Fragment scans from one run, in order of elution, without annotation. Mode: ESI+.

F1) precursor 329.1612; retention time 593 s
mass_to_charge = { 80.950, 90.977, 165.115, 191.025, 191.904, 193.065, 207.125, 263.962, 270.294, 329.158 };
h = { 112, 866, 112, 153, 109, 80, 118, 103, 174, 999 };

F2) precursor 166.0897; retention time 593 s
mass_to_charge = { 82.023, 83.059, 84.044, 107.059, 113.108, 120.081, 123.954, 124.087, 125.076, 148.087 };
h = { 23, 45, 79, 26, 18, 26, 24, 999, 160, 104 };

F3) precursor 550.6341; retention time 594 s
mass_to_charge = { 111.079, 195.965, 207.969, 226.944, 243.937, 298.341, 355.248, 385.197, 547.385, 550.628 };
h = { 72, 105, 67, 125, 94, 69, 67, 65, 98, 999 };

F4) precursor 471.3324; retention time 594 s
mass_to_charge = { 168.999, 183.073, 200.956, 259.052, 276.041, 295.898, 327.164, 382.197, 469.468, 471.329 };
h = { 115, 85, 132, 80, 92, 82, 82, 80, 100, 999 };

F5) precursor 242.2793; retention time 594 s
mass_to_charge = { 87.977, 107.964, 158.965, 162.092, 173.986, 182.129, 190.030, 212.080, 214.109, 227.154 };
h = { 832, 899, 566, 633, 999, 699, 566, 932, 899, 666 };

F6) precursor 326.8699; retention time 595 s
mass_to_charge = { 90.976, 148.014, 158.940, 158.965, 190.018, 190.903, 190.975, 195.969, 208.924, 325.211 };
h = { 999, 90, 99, 261, 101, 67, 79, 151, 67, 69 };

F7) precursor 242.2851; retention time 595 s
mass_to_charge = { 80.947, 90.978, 175.013, 175.099, 186.109, 195.076, 195.111, 195.970, 213.981, 242.288 };
h = { 91, 104, 77, 64, 85, 67, 91, 250, 157, 999 };

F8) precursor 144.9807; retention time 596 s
mass_to_charge = { 85.034, 121.966, 122.078, 122.968, 123.965, 131.962, 144.983 };
h = { 13, 999, 10, 19, 32, 147, 341 };

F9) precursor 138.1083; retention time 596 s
mass_to_charge = { 80.946, 95.057, 98.070 };
h = { 485, 999, 599 };

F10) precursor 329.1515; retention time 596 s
mass_to_charge = { 87.975, 90.977, 105.003, 123.043, 158.964, 201.059, 207.124, 263.961, 327.223, 329.156 };
h = { 107, 312, 138, 86, 131, 76, 98, 105, 102, 999 };

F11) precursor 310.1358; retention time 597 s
mass_to_charge = { 80.950, 90.975, 101.069, 123.039, 145.966, 172.980, 195.970, 243.944, 260.132, 308.286 };
h = { 487, 637, 362, 337, 400, 999, 525, 712, 400, 350 };

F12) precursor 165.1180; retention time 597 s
mass_to_charge = { 83.059, 84.047, 84.082, 107.061, 124.087, 125.081, 135.072, 148.089, 149.084, 165.114 };
h = { 57, 35, 31, 119, 999, 53, 34, 162, 53, 297 };

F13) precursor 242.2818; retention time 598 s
mass_to_charge = { 90.978, 97.064, 107.965, 125.133, 162.102, 173.993, 177.189, 182.895, 202.130, 205.068 };
h = { 428, 595, 880, 500, 547, 952, 452, 999, 618, 547 };

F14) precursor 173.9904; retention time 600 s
mass_to_charge = { 90.980, 118.047, 131.061, 134.083, 150.074, 173.992 };
h = { 144, 138, 150, 211, 114, 999 };

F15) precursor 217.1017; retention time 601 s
mass_to_charge = { 80.948, 90.976, 133.042, 133.076, 148.016, 148.086, 158.072, 173.986, 175.073, 217.105 };
h = { 267, 85, 25, 23, 31, 34, 26, 42, 22, 999 };

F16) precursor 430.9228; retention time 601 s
mass_to_charge = { 87.977, 90.976, 158.964, 201.034, 226.954, 261.076, 362.921, 372.979, 428.311, 429.279 };
h = { 88, 453, 254, 75, 999, 73, 106, 96, 138, 531 };

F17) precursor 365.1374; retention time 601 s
mass_to_charge = { 90.977, 108.987, 158.965, 162.999, 226.954, 227.952, 228.954, 235.126, 363.183, 365.140 };
h = { 389, 88, 520, 88, 387, 88, 75, 75, 120, 999 };

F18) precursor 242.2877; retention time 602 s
mass_to_charge = { 90.979, 170.074, 172.986, 173.980, 174.011, 195.976, 197.105, 213.959, 224.115, 242.286 };
h = { 121, 55, 65, 55, 55, 76, 55, 59, 59, 999 };

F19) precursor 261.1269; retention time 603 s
mass_to_charge = { 87.978, 90.975, 126.028, 129.939, 148.008, 158.967, 186.057, 200.124, 229.088, 261.128 };
h = { 64, 411, 210, 70, 67, 52, 50, 52, 73, 999 };

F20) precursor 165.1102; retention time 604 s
mass_to_charge = { 82.060, 84.045, 109.068, 121.066, 123.089, 124.041, 124.086, 125.072, 148.086, 165.113 };
h = { 42, 124, 32, 46, 67, 43, 999, 32, 176, 563 };

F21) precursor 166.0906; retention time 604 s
mass_to_charge = { 83.060, 84.042, 109.006, 118.004, 123.091, 124.087, 125.071, 125.092, 148.088, 149.084 };
h = { 43, 43, 30, 25, 35, 999, 151, 32, 79, 26 };

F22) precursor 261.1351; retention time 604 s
mass_to_charge = { 90.977, 126.026, 133.062, 136.086, 147.085, 176.091, 177.108, 187.103, 187.128, 261.132 };
h = { 247, 94, 67, 44, 46, 46, 44, 46, 57, 999 };

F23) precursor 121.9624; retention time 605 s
mass_to_charge = { 83.062 };
h = { 999 };

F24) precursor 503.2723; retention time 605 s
mass_to_charge = { 174.193, 198.084, 229.023, 233.031, 260.974, 298.976, 322.993, 391.915, 415.243, 501.329 };
h = { 795, 886, 999, 681, 681, 863, 863, 863, 726, 931 };

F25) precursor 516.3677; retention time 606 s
mass_to_charge = { 101.071, 107.972, 148.010, 175.037, 182.975, 195.971, 226.946, 263.953, 302.904, 469.319 };
h = { 569, 551, 551, 672, 586, 586, 999, 551, 637, 706 };

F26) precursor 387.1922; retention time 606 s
mass_to_charge = { 90.978, 137.059, 152.005, 169.037, 184.881, 191.016, 255.121, 316.974, 341.202, 385.256 };
h = { 305, 257, 201, 548, 236, 194, 604, 215, 756, 999 };

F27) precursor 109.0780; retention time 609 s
mass_to_charge = { 108.082, 109.075 };
h = { 186, 999 };

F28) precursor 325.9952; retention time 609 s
mass_to_charge = { 90.976, 104.009, 105.002, 158.966, 161.090, 190.017, 191.013, 195.971, 197.082, 216.168 };
h = { 999, 79, 217, 335, 82, 135, 140, 102, 120, 82 };

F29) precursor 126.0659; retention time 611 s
mass_to_charge = { 84.043, 124.088, 126.066 };
h = { 214, 131, 999 };

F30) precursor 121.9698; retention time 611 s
mass_to_charge = { 80.936, 81.043, 82.063, 83.059, 95.054, 121.966 };
h = { 60, 75, 81, 72, 57, 999 };

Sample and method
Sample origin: Homo sapiens
Mass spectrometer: impact
Study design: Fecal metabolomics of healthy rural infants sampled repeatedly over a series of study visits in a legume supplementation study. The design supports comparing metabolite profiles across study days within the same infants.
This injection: material: feces; time: day 6; clinical group: healthy; method: C18 reverse phase, ESI positive, Maxis Impact HD; extract: ethanol-water (9:1)
Project: Malawi Legume Study
Keywords: Stool, metabolomics
